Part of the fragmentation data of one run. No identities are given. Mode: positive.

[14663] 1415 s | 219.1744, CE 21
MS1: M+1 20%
- high, >25%: 219.1743
- mid, 5-25%: 190.1370 / 196.1254

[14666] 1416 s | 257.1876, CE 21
- high, >25%: 202.0777 / 257.1876
- mid, 5-25%: 102.8699 / 194.0100 / 195.0125

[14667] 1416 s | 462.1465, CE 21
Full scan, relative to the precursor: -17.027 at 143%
- high, >25%: 202.0780
- mid, 5-25%: 79.0410 / 110.0480 / 203.0857 / 217.8649 / 341.2427

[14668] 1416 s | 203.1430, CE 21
- high, >25%: 203.1425
- mid, 5-25%: 60.0153 / 62.0211 / 105.1398 / 146.0410 / 183.9637

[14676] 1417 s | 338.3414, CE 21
- high, >25%: 202.0773 / 338.3414
- mid, 5-25%: 130.9406 / 202.2392

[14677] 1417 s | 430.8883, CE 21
- high, >25%: 158.9641 / 202.0776
- mid, 5-25%: 87.0322 / 98.9843 / 137.8209 / 203.0839 / 208.9535 / 217.8623 / 221.8613 / 320.9186 / 406.4128

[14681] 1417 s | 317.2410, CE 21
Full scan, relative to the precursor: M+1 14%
- high, >25%: 102.1278 / 202.0771
- mid, 5-25%: 76.0244 / 185.0823 / 203.0853

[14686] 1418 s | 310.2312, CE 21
- high, >25%: 202.0777 / 207.1858 / 310.2310
- mid, 5-25%: 59.9932 / 107.9063 / 125.1075 / 146.8258

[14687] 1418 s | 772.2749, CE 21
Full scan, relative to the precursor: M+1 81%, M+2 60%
- high, >25%: 202.0780 / 772.2718
- mid, 5-25%: 190.9756 / 203.0835 / 212.9807 / 318.7234 / 346.6790 / 369.1211 / 414.9391 / 470.0004

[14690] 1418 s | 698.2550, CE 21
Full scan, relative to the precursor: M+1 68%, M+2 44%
- high, >25%: 203.0850 / 225.0433 / 239.0948 / 295.1036 / 369.1217 / 698.2549
- mid, 5-25%: 75.9893 / 89.0871 / 222.0075

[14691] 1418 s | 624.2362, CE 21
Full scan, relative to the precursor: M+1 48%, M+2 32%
- high, >25%: 94.0294 / 192.8347 / 221.0851 / 225.0432 / 239.0951 / 260.7315 / 292.1851 / 295.1029 / 369.1203 / 452.3336 / 624.2354

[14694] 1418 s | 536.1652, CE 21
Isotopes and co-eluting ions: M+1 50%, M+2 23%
- high, >25%: 70.0371 / 81.9059 / 260.3177 / 299.0612 / 472.9613 / 536.1651

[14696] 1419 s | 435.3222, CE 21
- high, >25%: 203.0856
- mid, 5-25%: 51.9506 / 184.9579 / 386.6600

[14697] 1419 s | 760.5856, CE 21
- high, >25%: 184.0731 / 281.0507 / 283.0482 / 299.0617 / 301.0592 / 417.0348 / 431.0866 / 505.1042 / 760.5845
- mid, 5-25%: 221.0846 / 300.0636 / 343.0150 / 355.0685 / 361.0264

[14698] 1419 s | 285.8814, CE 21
- high, >25%: 97.9297 / 148.9243 / 257.1046 / 285.8826

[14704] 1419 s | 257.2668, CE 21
- high, >25%: 203.0851 / 257.2670
- mid, 5-25%: 80.0097 / 190.9464 / 195.2425 / 199.8765

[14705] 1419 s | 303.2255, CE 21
- high, >25%: 102.1279 / 203.0856
- mid, 5-25%: 50.9209 / 65.0297 / 109.8612 / 177.2167

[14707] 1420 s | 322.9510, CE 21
- high, >25%: 201.8659 / 203.0852 / 281.9117
- mid, 5-25%: 77.0797 / 93.9304

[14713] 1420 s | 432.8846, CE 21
- high, >25%: 50.6201 / 59.3756 / 59.5982 / 67.7146 / 69.4885 / 77.3617 / 81.6006 / 96.3167 / 97.7895 / 98.9843 / 112.2893 / 212.1092 / 214.9956 / 222.3820

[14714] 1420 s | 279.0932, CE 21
- high, >25%: 149.0233 / 167.0340 / 203.0854 / 279.0930
- mid, 5-25%: 57.0699 / 77.0570 / 79.0025 / 82.9067 / 93.0045 / 154.1241 / 251.0702

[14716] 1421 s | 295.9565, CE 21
- high, >25%: 90.9767 / 125.1074 / 207.1855
- mid, 5-25%: 60.9648 / 72.9664 / 175.1182 / 256.0537 / 295.9568

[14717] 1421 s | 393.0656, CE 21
- high, >25%: 149.0235 / 203.0854
- mid, 5-25%: 69.9834 / 70.9120 / 72.0669 / 104.0814 / 128.1264 / 150.9612 / 218.9322 / 308.9710 / 378.8461 / 393.0636

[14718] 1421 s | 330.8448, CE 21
- high, >25%: 56.6463 / 61.1060 / 67.8460 / 73.5729 / 74.7296 / 103.4524 / 103.4861 / 112.2199 / 130.7700 / 130.9102 / 225.8910 / 330.8447

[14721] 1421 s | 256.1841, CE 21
- high, >25%: 256.1842
- mid, 5-25%: 194.0093
- low, <5%: 70.0996 / 91.9269 / 108.0938 / 124.9707 / 162.1789 / 176.8928 / 180.0834 / 243.8655

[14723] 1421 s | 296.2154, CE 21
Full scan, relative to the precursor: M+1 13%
- high, >25%: 125.1073 / 207.1855 / 296.2157
- mid, 5-25%: 90.9767 / 239.8509 / 242.8191

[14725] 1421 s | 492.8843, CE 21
- high, >25%: 102.1276
- mid, 5-25%: 109.8639 / 158.9644 / 228.8240 / 477.2087

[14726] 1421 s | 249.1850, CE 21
- high, >25%: 203.0852 / 249.1842
- mid, 5-25%: 66.9079 / 88.0867 / 96.0663

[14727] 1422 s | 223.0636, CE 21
- high, >25%: 149.0234 / 223.0634
- mid, 5-25%: 75.0977 / 79.9916 / 121.9144 / 138.1332 / 147.9469 / 161.9346 / 165.9918

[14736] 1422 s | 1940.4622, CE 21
- high, >25%: 166.9095 / 202.0896 / 214.6414 / 281.9002 / 388.9533 / 937.5900 / 1086.3802 / 1142.2523 / 1778.4420

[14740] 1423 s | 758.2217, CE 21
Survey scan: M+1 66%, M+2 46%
- high, >25%: 299.0615 / 758.2212
- mid, 5-25%: 149.0450 / 167.0554 / 203.0852 / 221.0845 / 281.0511 / 341.0173 / 355.0704 / 359.0287 / 415.0367 / 429.0885 / 503.1070
- low, <5%: 344.9779

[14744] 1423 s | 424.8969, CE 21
- high, >25%: 158.9641 / 203.0849 / 288.9219 / 424.8967
- mid, 5-25%: 83.0281 / 225.9217 / 258.2985 / 277.1008 / 338.9725

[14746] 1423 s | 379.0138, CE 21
- high, >25%: 203.0853 / 379.0136
- mid, 5-25%: 58.7397 / 60.3620 / 78.8010 / 79.4750 / 116.6651 / 122.5020 / 212.8575 / 220.5991

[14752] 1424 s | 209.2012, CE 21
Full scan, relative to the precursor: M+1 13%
- high, >25%: 209.2012
- mid, 5-25%: 203.0862
- low, <5%: 67.9400 / 99.8784 / 139.0449 / 165.0443

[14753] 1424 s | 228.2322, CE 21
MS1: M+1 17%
- high, >25%: 228.2321
- mid, 5-25%: 52.2452 / 69.1717 / 73.1417 / 79.6567 / 135.4480 / 152.6200 / 191.3244

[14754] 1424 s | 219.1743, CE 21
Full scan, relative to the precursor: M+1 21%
- high, >25%: 203.0856 / 219.1742
- mid, 5-25%: 84.0943 / 186.0538

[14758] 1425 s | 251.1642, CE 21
- high, >25%: 251.1640
- mid, 5-25%: 52.9524 / 57.8898 / 58.9470 / 68.0946 / 69.0559 / 88.1216 / 104.9841 / 136.0787 / 147.8289 / 223.0769 / 248.0074

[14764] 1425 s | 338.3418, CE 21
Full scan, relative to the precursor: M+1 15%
- high, >25%: 203.0854 / 338.3419
- mid, 5-25%: 60.1434 / 90.3918 / 94.3437 / 144.3495 / 149.7913 / 160.7685

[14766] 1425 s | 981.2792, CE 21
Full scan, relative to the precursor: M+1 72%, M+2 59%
- high, >25%: 194.9084 / 272.1160 / 407.7291 / 706.5397 / 981.2842

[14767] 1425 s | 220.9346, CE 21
- high, >25%: 90.9767 / 203.0855
- mid, 5-25%: 165.0550 / 205.1594

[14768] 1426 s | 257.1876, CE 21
- high, >25%: 257.1877
- mid, 5-25%: 251.7447 / 254.9601

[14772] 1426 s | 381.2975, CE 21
- high, >25%: 203.0860 / 381.2977
- mid, 5-25%: 103.1133 / 193.9130 / 248.1529

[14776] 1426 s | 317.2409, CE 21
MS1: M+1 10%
- high, >25%: 99.9861 / 102.1277 / 102.9708 / 167.0095 / 304.0675
- mid, 5-25%: 211.1529

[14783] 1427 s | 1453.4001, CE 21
- high, >25%: 413.8163 / 586.4490 / 708.2619 / 829.1918 / 1274.4666 / 1411.7747

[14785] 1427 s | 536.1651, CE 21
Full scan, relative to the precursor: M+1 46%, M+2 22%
- high, >25%: 203.0853 / 299.0616 / 536.1654
- mid, 5-25%: 249.8195 / 281.0502 / 310.8481 / 409.4806 / 417.1442 / 498.2477

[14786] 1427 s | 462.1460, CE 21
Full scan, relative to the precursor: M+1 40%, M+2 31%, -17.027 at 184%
- high, >25%: 202.0665 / 203.0856
- mid, 5-25%: 60.0113 / 273.0762 / 278.0372 / 305.9663 / 356.0345 / 442.6503 / 459.0265

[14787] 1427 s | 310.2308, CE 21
- high, >25%: 207.1854 / 310.2317
- mid, 5-25%: 70.0192 / 102.9311 / 106.9074 / 113.0634 / 113.9175 / 125.1073 / 127.8526 / 150.9146 / 197.9817 / 226.8475 / 245.2990

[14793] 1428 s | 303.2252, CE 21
- high, >25%: 102.1279 / 203.0850
- mid, 5-25%: 80.0104 / 169.7917

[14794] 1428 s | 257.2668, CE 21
- high, >25%: 202.0775 / 257.2669
- mid, 5-25%: 67.0605 / 100.9096 / 105.9189 / 128.1243 / 205.2068

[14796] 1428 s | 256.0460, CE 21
- high, >25%: 194.0094 / 202.0776 / 256.0460
- mid, 5-25%: 64.0788 / 66.0185 / 70.9493 / 75.9312 / 111.1352 / 119.9291 / 188.0797 / 203.0826

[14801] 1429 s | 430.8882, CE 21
- high, >25%: 98.9840 / 158.9642 / 202.0777 / 203.0850
- mid, 5-25%: 58.0413 / 103.0457 / 106.1189 / 164.2010 / 171.1873 / 172.8524 / 210.8036 / 258.9366 / 430.8869

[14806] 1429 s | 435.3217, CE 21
- high, >25%: 202.0779
- mid, 5-25%: 203.0826 / 280.2456 / 358.0863

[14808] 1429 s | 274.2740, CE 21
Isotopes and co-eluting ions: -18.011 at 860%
- high, >25%: 202.0774 / 274.2743
- mid, 5-25%: 77.9708

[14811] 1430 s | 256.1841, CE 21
- high, >25%: 256.1840
- mid, 5-25%: 194.0090 / 202.0775
- low, <5%: 77.9578 / 229.0966

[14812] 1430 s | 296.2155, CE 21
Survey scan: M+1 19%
- high, >25%: 202.0772 / 207.1857 / 296.2153
- mid, 5-25%: 71.9181 / 90.9767 / 119.8703 / 125.1073 / 162.9343 / 239.0740 / 249.8945
- low, <5%: 65.9659 / 156.8231

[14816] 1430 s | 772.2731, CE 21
- high, >25%: 202.0777 / 772.2725
- mid, 5-25%: 304.2783 / 306.8555 / 315.0725 / 369.1243 / 539.6879

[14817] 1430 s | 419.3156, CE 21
- high, >25%: 202.0779
- mid, 5-25%: 69.0808 / 70.0643 / 116.9515 / 127.8749 / 170.8716 / 203.0841 / 249.7179 / 260.0924 / 361.3144 / 404.9569

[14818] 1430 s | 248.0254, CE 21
- high, >25%: 202.0779 / 248.0254
- mid, 5-25%: 51.5250 / 57.6305 / 68.1648 / 110.2696 / 115.8342 / 147.4793

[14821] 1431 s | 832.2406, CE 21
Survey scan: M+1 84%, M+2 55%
- high, >25%: 355.0700 / 832.2401
- mid, 5-25%: 149.0449 / 221.0846 / 239.0955 / 281.0506 / 299.0620 / 359.0284 / 415.0380
- low, <5%: 175.9231 / 225.0437 / 307.3352 / 429.0905 / 637.8799

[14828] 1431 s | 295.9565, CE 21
- high, >25%: 90.9767 / 125.1075 / 207.1855
- mid, 5-25%: 66.8803 / 173.0006

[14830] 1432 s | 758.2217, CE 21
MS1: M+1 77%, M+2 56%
- high, >25%: 299.0619 / 758.2216
- mid, 5-25%: 149.0452 / 221.0842 / 239.0950 / 281.0513 / 341.0186 / 355.0704 / 359.0289 / 415.0371 / 429.0886 / 503.1062
- low, <5%: 167.0558 / 184.0734

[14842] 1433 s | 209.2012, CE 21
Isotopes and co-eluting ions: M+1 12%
- high, >25%: 209.2013
- low, <5%: 52.9878 / 195.8926

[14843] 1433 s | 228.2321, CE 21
- high, >25%: 228.2320
- mid, 5-25%: 97.0907 / 114.0053 / 122.0406 / 162.1217
- low, <5%: 114.8756

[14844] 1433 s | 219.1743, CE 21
- high, >25%: 219.1742
- mid, 5-25%: 51.0738 / 134.0880 / 202.0897

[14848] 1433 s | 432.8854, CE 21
- high, >25%: 98.9842 / 203.0855
- mid, 5-25%: 183.0269 / 267.7315 / 354.2531

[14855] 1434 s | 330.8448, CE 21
- high, >25%: 203.0853 / 330.8454
- mid, 5-25%: 91.0169 / 131.0817 / 139.0081 / 233.1608 / 243.1584 / 248.2968 / 281.1781

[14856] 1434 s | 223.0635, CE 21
- high, >25%: 223.0636
- mid, 5-25%: 62.9316 / 77.0242 / 149.0237 / 185.9219

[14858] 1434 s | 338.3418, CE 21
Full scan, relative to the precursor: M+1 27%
- high, >25%: 203.0853 / 338.3411
- mid, 5-25%: 142.0237 / 296.7863 / 321.3399

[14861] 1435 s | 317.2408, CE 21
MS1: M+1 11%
- high, >25%: 102.1279 / 203.0859
- mid, 5-25%: 52.0218 / 152.8822

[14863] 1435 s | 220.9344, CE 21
- high, >25%: 90.9767 / 161.0956 / 189.9862 / 220.9348

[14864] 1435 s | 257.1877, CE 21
- high, >25%: 203.0860 / 257.1876
- mid, 5-25%: 52.9044 / 195.0123 / 211.1588

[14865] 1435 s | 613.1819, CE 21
- high, >25%: 202.0897 / 246.1262 / 291.2096 / 358.0682 / 502.1926 / 613.1798

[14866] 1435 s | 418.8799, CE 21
- high, >25%: 53.5882 / 59.8482 / 69.2628 / 76.2731 / 82.7187 / 133.7020 / 135.8381 / 299.6643

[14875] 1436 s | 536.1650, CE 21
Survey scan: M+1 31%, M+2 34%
- high, >25%: 203.0856 / 281.0526 / 299.0621 / 536.1650
- mid, 5-25%: 85.9696 / 87.9733 / 180.8565 / 385.0548 / 434.0311

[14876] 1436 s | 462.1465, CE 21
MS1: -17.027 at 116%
- high, >25%: 53.5208 / 54.1272 / 57.2121 / 58.3357 / 166.8358 / 221.7381 / 227.7590

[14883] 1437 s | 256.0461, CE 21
- high, >25%: 194.0090 / 256.0459
- mid, 5-25%: 74.0852 / 79.9482

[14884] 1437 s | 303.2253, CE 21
- high, >25%: 59.5140 / 79.2858 / 84.6602 / 86.5918 / 102.1277 / 108.8839 / 110.5055 / 133.7903 / 140.4636 / 152.7095 / 188.4868 / 214.8917

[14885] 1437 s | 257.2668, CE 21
- high, >25%: 257.2665
- mid, 5-25%: 202.0666 / 202.0898

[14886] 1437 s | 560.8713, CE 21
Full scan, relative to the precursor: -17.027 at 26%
- high, >25%: 203.0853
- mid, 5-25%: 70.0945 / 158.9641 / 209.0230 / 285.1695 / 288.9238

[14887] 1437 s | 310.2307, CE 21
- high, >25%: 125.1074 / 203.0849 / 207.1858 / 310.2310
- mid, 5-25%: 81.9349 / 138.0654 / 173.7968 / 179.2152 / 201.9662 / 219.9569 / 261.0904

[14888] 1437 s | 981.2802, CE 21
- high, >25%: 110.8819 / 135.0987 / 149.8922 / 223.8039 / 257.7323 / 448.1172 / 981.2776

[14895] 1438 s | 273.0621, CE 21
- high, >25%: 203.0856
- mid, 5-25%: 54.9113 / 85.0345 / 181.8916 / 187.8658 / 269.1251

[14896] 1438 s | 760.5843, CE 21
- high, >25%: 184.0737 / 221.0847 / 225.0428 / 281.0516 / 299.0620 / 300.0621 / 301.0591 / 355.0704 / 361.0266 / 415.0373 / 417.0334 / 431.0881 / 505.1066 / 760.5854

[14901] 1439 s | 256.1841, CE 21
- high, >25%: 256.1842
- mid, 5-25%: 194.0092 / 203.0856
- low, <5%: 59.8882 / 63.0081 / 82.9402 / 98.8859 / 180.8226

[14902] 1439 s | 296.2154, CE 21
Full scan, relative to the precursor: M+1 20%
- high, >25%: 207.1853 / 296.2154
- mid, 5-25%: 90.9766 / 125.1074
- low, <5%: 91.1247

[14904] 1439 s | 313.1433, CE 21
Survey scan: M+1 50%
- high, >25%: 82.0482 / 134.9579 / 137.0341 / 148.8139 / 220.0991 / 297.0480

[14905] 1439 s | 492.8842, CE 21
- high, >25%: 102.1277 / 158.9642
- mid, 5-25%: 180.9274 / 236.0048 / 263.0155 / 269.9939 / 464.2526

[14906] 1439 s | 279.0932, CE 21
- high, >25%: 149.0233 / 167.0340 / 279.0930
- mid, 5-25%: 57.0699 / 74.0327 / 80.9478 / 83.8703 / 89.0339 / 223.0747 / 240.0476 / 256.8010

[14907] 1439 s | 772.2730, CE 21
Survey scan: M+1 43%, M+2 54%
- high, >25%: 139.8685 / 239.0949 / 299.0599 / 327.8012 / 369.1224 / 465.0455 / 772.2722
- mid, 5-25%: 131.0929 / 313.8431 / 386.8907

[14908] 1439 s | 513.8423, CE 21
- high, >25%: 56.6664 / 61.2553 / 87.3122 / 99.3375 / 103.6626 / 104.8142 / 144.7241 / 404.4091 / 420.4369 / 428.5048

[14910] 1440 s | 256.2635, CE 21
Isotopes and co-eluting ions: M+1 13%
- high, >25%: 256.2634
- mid, 5-25%: 194.0093
- low, <5%: 134.8978

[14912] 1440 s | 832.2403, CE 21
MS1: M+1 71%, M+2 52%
- high, >25%: 203.0855 / 355.0699 / 832.2391
- mid, 5-25%: 149.0448 / 221.0845 / 281.0517 / 299.0618 / 359.0280 / 415.0361
- low, <5%: 167.0555 / 239.0950 / 429.0887 / 675.9686 / 688.0001

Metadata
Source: Homo sapiens; human cytomegalovirus
MS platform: Thermo Orbitrap Exploris 240
Sample: treatment: HCMV infection with vehicle (water); strain: primary human foreskin fibroblasts (HFF); material: cultured primary fibroblast cells; time: 72 hours post infection; method: positive mode, reversed phase C18; dna synthesis inhibtor: H20 Time
Dataset: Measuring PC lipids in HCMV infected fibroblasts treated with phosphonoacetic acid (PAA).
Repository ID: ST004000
